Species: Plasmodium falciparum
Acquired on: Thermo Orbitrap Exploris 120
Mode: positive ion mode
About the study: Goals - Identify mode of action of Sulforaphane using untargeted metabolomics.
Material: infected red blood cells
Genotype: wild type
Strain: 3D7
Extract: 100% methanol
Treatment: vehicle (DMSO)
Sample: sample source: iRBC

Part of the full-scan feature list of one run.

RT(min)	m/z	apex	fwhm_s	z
2.89	760.513	1.3e6	14	-
2.89	794.607	1.2e6	15	-
2.89	696.439	1.2e6	15	-
2.89	636.677	1.2e6	6	-
2.91	614.490	2.2e6	5	-
2.91	798.601	2.1e6	109	-
2.91	761.634	1.8e6	14	-
2.91	203.085	1.7e6	37	-
2.91	632.490	1.4e6	5	-
2.91	689.636	1.2e6	16	-
2.91	656.639	1.1e6	5	-
2.91	735.963	9.9e5	10	-
2.91	758.615	8.1e5	10	-
2.92	644.225	2.3e6	9	-
2.92	752.598	2.2e6	24	-
2.92	754.029	1.8e6	6	-
2.92	648.593	1.3e6	18	-
2.92	632.218	1.2e6	13	-
2.92	802.127	1.1e6	7	-
2.92	688.526	9.7e5	13	-
2.92	672.516	9.1e5	10	-
2.94	636.129	1.4e6	6	-
2.94	759.032	1.3e6	5	-
2.94	81.507	6.8e5	45	-
2.95	640.132	1.9e6	12	-
2.95	778.821	1.4e6	6	-
2.95	646.855	1.2e6	11	-
2.95	788.381	1.1e6	10	-
2.95	761.517	9.4e5	32	-
2.95	695.884	8.1e5	9	-
2.97	648.229	1.7e6	6	-
2.97	614.591	1.6e6	11	-
2.97	641.407	1.4e6	5	-
2.97	90.067	1.3e6	70	-
2.97	203.081	1.3e6	24	-
2.97	291.253	8.7e5	15	-
2.98	623.395	1.5e6	10	-
2.98	671.202	1.3e6	14	-
2.98	308.280	9.8e5	24	-
3.00	664.238	1.4e6	8	-
3.00	660.235	1.4e6	8	-
3.00	714.783	9.9e5	11	-
3.00	728.559	9.7e5	51	-
3.00	823.605	8.3e5	49	-
3.01	743.577	1.1e6	56	-
3.01	717.563	8.2e5	35	-
3.03	645.108	1.5e6	9	-
3.03	799.604	1.1e6	98	-
3.03	632.493	1.1e6	6	-
3.03	788.496	1.0e6	9	-
3.03	90.179	6.5e5	64	-
3.05	761.542	1.9e6	9	-
3.05	676.528	1.6e6	13	-
3.05	623.194	1.2e6	9	-
3.05	684.524	9.6e5	6	-
3.05	760.488	7.8e5	12	-
3.05	84.844	5.7e5	80	-
3.05	190.148	5.3e5	32	-
3.06	663.319	1.6e6	9	-
3.06	636.221	1.5e6	15	-
3.06	641.206	1.5e6	10	-
3.06	720.253	9.1e5	6	-
3.06	824.015	8.4e5	8	-
3.06	78.287	7.5e5	50	-
3.08	760.656	1.4e6	8	-
3.08	705.526	7.8e5	21	-
3.08	658.215	7.0e5	7	-
3.09	817.652	8.4e5	16	-
3.11	78.176	2.0e6	70	-
3.11	426.358	1.8e6	26	-
3.11	429.377	9.4e5	26	-
3.11	622.408	5.7e5	6	-
3.12	690.563	1.5e6	28	-
3.12	698.340	1.1e6	9	-
3.12	501.322	1.0e6	25	2
3.12	786.562	7.2e5	5	-
3.14	731.578	2.2e6	106	1
3.14	702.643	1.6e6	6	-
3.14	839.633	9.0e5	38	-
3.14	640.222	8.2e5	7	-
3.14	734.795	7.2e5	13	-
3.15	667.723	1.0e6	8	-
3.17	685.878	1.5e6	6	-
3.17	641.106	1.3e6	13	-
3.17	706.594	1.3e6	30	-
3.17	684.832	1.1e6	8	2
3.17	466.329	1.1e6	22	-
3.17	744.467	9.3e5	7	-
3.18	666.199	1.6e6	9	-
3.18	705.334	1.2e6	7	-
3.18	640.679	1.2e6	10	-
3.18	710.002	6.4e5	7	-
3.18	797.625	5.1e5	7	-
3.18	749.473	4.9e5	6	-
3.20	228.196	1.9e6	21	-
3.20	627.698	1.1e6	18	-
3.20	724.901	7.9e5	8	-
3.20	510.392	7.6e5	19	-
3.20	454.293	5.3e5	14	-
3.21	729.590	2.1e6	76	-
3.21	648.501	1.2e6	15	-
3.21	508.376	7.9e5	20	-
3.21	632.218	7.2e5	9	-
3.21	83.064	5.2e5	11	-
3.23	81.045	2.3e6	115	-
3.23	480.345	1.6e6	22	1
3.23	689.537	1.5e6	3	-
3.23	623.296	1.2e6	7	-
3.23	151.096	1.1e6	15	-
3.23	708.545	1.1e6	37	-
3.23	758.615	7.4e5	7	-
3.23	660.973	6.9e5	7	-
3.23	720.588	6.4e5	10	-
3.23	291.253	5.4e5	5	-
3.24	761.634	1.9e6	7	-
3.24	522.356	1.6e6	24	-
3.24	685.031	1.4e6	8	-
3.24	685.134	1.1e6	9	-
3.24	660.326	1.0e6	9	-
3.24	662.819	1.0e6	9	-
3.24	715.341	5.7e5	6	-
3.24	661.418	4.1e5	5	-
3.26	645.408	1.1e6	9	-
3.26	664.420	1.1e6	5	-
3.26	715.005	1.1e6	5	-
3.26	722.561	7.9e5	22	-
3.26	658.541	6.8e5	5	-
3.27	400.342	2.5e6	18	1
3.27	640.588	1.3e6	13	-
3.27	628.489	1.2e6	9	-
3.27	720.008	1.1e6	13	-
3.27	628.307	9.3e5	9	-
3.27	724.789	6.2e5	6	-
3.27	795.611	5.0e5	6	-
3.27	790.537	4.7e5	29	-
3.27	702.342	4.2e5	5	-
3.29	644.408	1.5e6	10	-
3.29	244.191	1.3e6	6	-
3.29	627.798	1.0e6	5	-
3.29	685.203	6.8e5	16	-
3.29	755.542	5.8e5	14	-
3.29	641.627	5.6e5	7	-
3.30	667.221	2.6e6	6	-
3.30	671.724	1.9e6	5	-
3.30	226.180	1.5e6	7	-
3.30	641.006	9.9e5	6	-
3.30	624.305	7.4e5	9	-
3.30	705.111	6.3e5	6	-
3.30	771.608	5.9e5	8	-
3.30	214.180	4.1e5	6	-
3.32	654.314	1.1e6	11	-
3.32	497.343	9.8e5	15	-
3.32	636.302	8.9e5	4	-
3.32	685.654	8.5e5	8	-
3.32	432.280	7.5e5	10	-
3.32	734.613	5.6e5	16	-
3.32	468.345	5.4e5	5	-
3.32	254.102	4.8e5	9	-
3.33	760.668	9.7e5	8	-
3.33	672.126	9.2e5	5	-
3.33	668.514	9.1e5	6	-
3.33	656.415	8.6e5	17	-
3.33	664.693	7.0e5	7	-
3.33	640.132	6.5e5	9	-
3.33	672.515	5.4e5	9	-
3.33	762.531	4.9e5	8	-
3.35	87.177	2.3e6	7	-
3.35	453.845	1.9e6	14	-
3.35	237.170	1.7e6	9	-
3.35	695.325	7.9e5	7	-
3.35	333.145	7.2e5	5	-
3.35	618.893	6.2e5	6	-
3.35	758.627	4.1e5	5	-
3.36	636.403	2.0e6	5	-
3.36	315.134	1.6e6	5	-
3.36	245.186	1.3e6	6	-
3.36	662.919	1.3e6	5	-
3.36	75.613	1.1e6	7	-
3.36	482.360	1.1e6	12	-
3.36	667.623	9.4e5	5	-
3.36	212.164	8.1e5	10	-
3.36	718.594	7.5e5	50	-
3.38	663.120	1.4e6	6	-
3.38	193.143	1.3e6	5	-
3.38	706.595	1.3e6	36	-
3.38	388.253	1.1e6	23	-
3.38	668.239	1.0e6	6	-
3.38	760.513	9.5e5	17	-
3.38	676.427	9.2e5	7	-
3.38	223.154	7.5e5	4	-
3.38	688.367	6.2e5	4	-
3.39	413.288	2.5e6	5	2
3.39	456.245	1.9e6	3	-
3.39	256.176	1.8e6	4	-
3.39	231.170	1.6e6	3	-
3.39	500.272	1.6e6	3	-
3.39	671.352	1.6e6	3	-
3.39	393.223	1.4e6	4	-
3.39	410.240	1.4e6	4	-
3.39	227.677	1.3e6	5	-
3.39	258.097	9.7e5	4	-
3.39	526.372	8.6e5	5	2
3.39	690.346	8.2e5	4	-
3.39	760.475	7.1e5	7	-
3.39	690.546	5.6e5	4	-
3.41	355.223	2.0e6	4	-
3.41	371.265	1.5e6	5	-
3.41	761.529	1.1e6	6	-
3.42	172.133	1.6e6	25	-
3.42	442.266	7.0e5	5	-
3.42	760.488	6.3e5	22	-
3.42	684.556	4.4e5	5	-
3.44	764.597	2.6e6	87	-
3.44	259.165	1.0e6	7	-
3.44	705.526	6.5e5	16	-
3.44	356.273	5.4e5	6	-
3.44	418.291	4.2e5	5	-
3.44	86.729	3.5e5	14	-
3.44	78.505	2.7e5	13	-
3.45	690.507	1.5e6	94	1
3.45	577.519	9.6e5	53	-
3.45	760.500	9.1e5	26	-
3.45	728.523	6.6e5	14	-
3.45	752.525	4.6e5	17	-
3.45	81.842	3.9e5	58	-
3.45	763.563	3.3e5	4	-
3.47	761.542	2.3e6	11	-
3.47	184.073	1.8e6	58	-
3.47	758.525	9.7e5	8	-
3.47	794.590	9.5e5	14	-
3.47	761.647	9.4e5	21	-
3.47	209.165	5.7e5	9	-
3.47	90.291	5.4e5	32	-
3.48	758.222	4.8e5	23	-
3.48	783.637	4.5e5	20	-
3.48	640.578	3.6e5	8	-
3.50	87.177	2.4e6	7	-
3.50	171.113	2.1e6	46	-
3.50	748.529	7.5e5	48	-
3.50	83.064	5.1e5	55	-
3.50	520.509	4.2e5	5	-
3.50	85.843	3.0e5	35	-
3.50	539.523	2.9e5	12	-
3.51	760.643	2.1e6	124	-
3.51	82.953	1.3e6	82	-
3.51	603.535	6.1e5	47	-
3.51	391.284	5.8e5	11	-
3.51	198.076	5.7e5	12	-
3.51	190.148	5.1e5	18	-
3.51	349.274	5.0e5	11	-
3.51	748.613	3.9e5	7	-
3.53	724.528	1.8e6	65	1
3.53	608.525	5.6e5	19	-
3.53	190.399	2.8e5	20	-
3.55	761.634	2.1e6	12	-
3.55	767.562	7.3e5	13	-
3.55	793.578	5.8e5	16	-
3.55	162.149	4.1e5	17	-
3.55	180.102	3.2e5	9	-
3.55	778.536	2.9e5	7	-
3.55	693.525	2.8e5	7	-
3.56	81.731	1.9e6	118	-
3.56	792.553	1.6e6	44	-
3.56	717.590	1.5e6	78	-
3.56	414.235	1.2e6	16	-
3.56	776.559	9.4e5	75	-
3.56	738.582	4.3e5	9	-
3.56	633.528	4.3e5	15	-
3.56	748.614	4.3e5	10	-
3.56	256.176	4.2e5	8	-
3.56	194.085	4.2e5	18	-
3.56	85.171	3.9e5	15	-
3.58	838.626	2.3e6	118	-
3.58	658.541	9.8e5	25	1
3.58	810.653	4.0e5	29	-
3.58	400.244	4.0e5	26	-
3.58	839.564	3.6e5	11	-
3.58	584.525	2.9e5	9	-
3.59	788.567	1.7e6	12	-
3.59	195.123	1.6e6	19	-
3.59	113.107	4.7e5	28	-
3.59	763.532	4.5e5	19	-
3.59	765.604	4.0e5	26	-
3.59	689.591	3.8e5	8	-
3.61	348.773	1.3e6	15	-
3.61	79.838	8.1e5	20	-
3.61	632.525	7.7e5	31	-
3.61	687.575	7.2e5	35	-
3.61	756.590	6.8e5	62	-
3.61	760.475	6.0e5	14	-
3.61	761.659	5.3e5	15	-
3.61	760.426	5.0e5	13	-
3.61	82.733	3.7e5	36	-
3.61	520.509	3.0e5	9	-
3.62	637.560	2.1e6	66	-
3.62	793.557	9.2e5	68	-
3.62	212.092	6.9e5	25	-
3.62	79.614	4.8e5	45	-
3.62	130.159	4.4e5	16	-
3.64	760.681	8.8e5	13	-
3.65	737.578	2.5e6	107	-
3.65	836.543	1.1e6	41	-
3.65	761.647	8.6e5	5	-
3.65	538.520	7.2e5	16	-
3.65	90.291	5.7e5	6	-
3.65	789.680	4.4e5	5	-
3.65	209.165	3.3e5	12	-
3.67	686.572	1.3e6	59	-
3.67	774.637	8.2e5	7	-
3.67	797.625	7.5e5	56	-
3.67	95.060	5.6e5	26	-
3.67	748.614	4.7e5	16	-
3.67	641.592	4.6e5	12	-
3.67	90.403	3.1e5	52	-
3.67	82.505	2.9e5	28	-
3.68	213.098	1.4e6	19	-
3.68	81.396	1.0e6	27	-
3.68	754.566	6.1e5	11	-
3.68	92.958	3.8e5	64	-
3.68	760.220	3.2e5	8	2
3.68	721.593	3.0e5	6	-
3.70	358.368	1.5e6	54	-
3.70	203.139	9.8e5	21	-
3.70	371.358	4.5e5	19	-
3.70	604.538	4.3e5	18	-
3.71	758.606	1.9e6	58	-
3.71	760.668	1.1e6	10	-
3.71	718.573	1.0e6	53	-
3.71	760.513	9.4e5	6	-
3.71	605.550	6.6e5	6	-
3.71	734.614	5.7e5	75	-
3.71	90.291	4.9e5	5	-
3.71	330.337	4.8e5	25	-
3.73	90.067	1.1e6	7	-
3.73	90.410	7.0e5	32	-
3.73	190.148	4.3e5	7	-
3.73	640.578	3.8e5	7	-
3.73	85.395	3.0e5	18	-
3.73	83.177	2.4e5	16	-
3.74	199.180	3.1e5	8	-
3.76	239.139	3.8e5	17	-
3.77	214.091	1.1e6	67	-
3.77	734.527	6.6e5	50	-
3.77	792.575	6.1e5	5	-
3.77	757.595	4.1e5	44	-
3.77	755.543	3.8e5	19	-
3.77	620.598	3.1e5	13	-
3.77	194.118	2.6e5	6	-
3.79	760.526	1.9e6	81	-
3.79	778.574	1.2e6	78	-
3.79	86.179	8.4e5	73	-
3.79	774.637	8.0e5	6	-
3.79	704.559	4.5e5	72	-
3.79	824.616	4.3e5	9	-
3.80	795.611	5.7e5	36	-
3.80	186.124	5.1e5	9	-
3.80	758.616	3.3e5	10	-
3.80	625.237	3.0e5	8	-
3.80	190.107	2.6e5	5	-
3.82	833.587	4.3e5	7	-
3.82	145.097	4.2e5	7	-
3.83	114.091	3.3e5	8	-
3.85	705.590	1.9e6	25	-
3.85	786.553	1.3e6	97	-
3.85	760.514	1.3e6	5	1
3.85	82.953	1.1e6	5	-
3.85	773.626	1.1e6	81	-
3.85	758.525	7.2e5	23	-
3.85	754.574	5.9e5	21	-
3.85	814.556	5.8e5	58	-
3.85	166.089	4.5e5	27	-
3.85	839.564	3.7e5	36	-
3.87	90.291	5.7e5	8	-
3.87	728.523	4.9e5	16	-
3.87	684.557	3.7e5	5	-
3.88	818.663	7.5e5	20	-
3.88	720.589	7.4e5	58	-
3.88	359.371	4.6e5	36	-
3.88	735.629	4.0e5	14	-
3.88	822.637	3.5e5	12	-
3.88	198.076	2.6e5	9	-
3.90	86.067	1.8e6	116	-
3.90	471.354	1.7e6	49	1
3.90	809.654	6.6e5	71	-
3.90	786.538	5.6e5	52	-
3.90	686.202	4.5e5	38	-
3.90	787.530	3.1e5	9	-
3.91	749.589	2.6e6	116	-
3.91	667.321	5.4e5	8	-
3.91	112.087	5.4e5	17	-
3.91	680.517	5.2e5	6	-
3.91	802.689	2.5e5	5	-
3.93	774.545	3.3e5	16	-
3.94	779.578	7.9e5	62	-
3.96	190.148	4.4e5	14	-
3.96	726.545	4.3e5	6	-
3.96	729.563	4.1e5	10	-
3.96	790.537	3.6e5	10	-
3.96	707.599	3.3e5	6	-
3.97	610.541	2.2e6	58	1
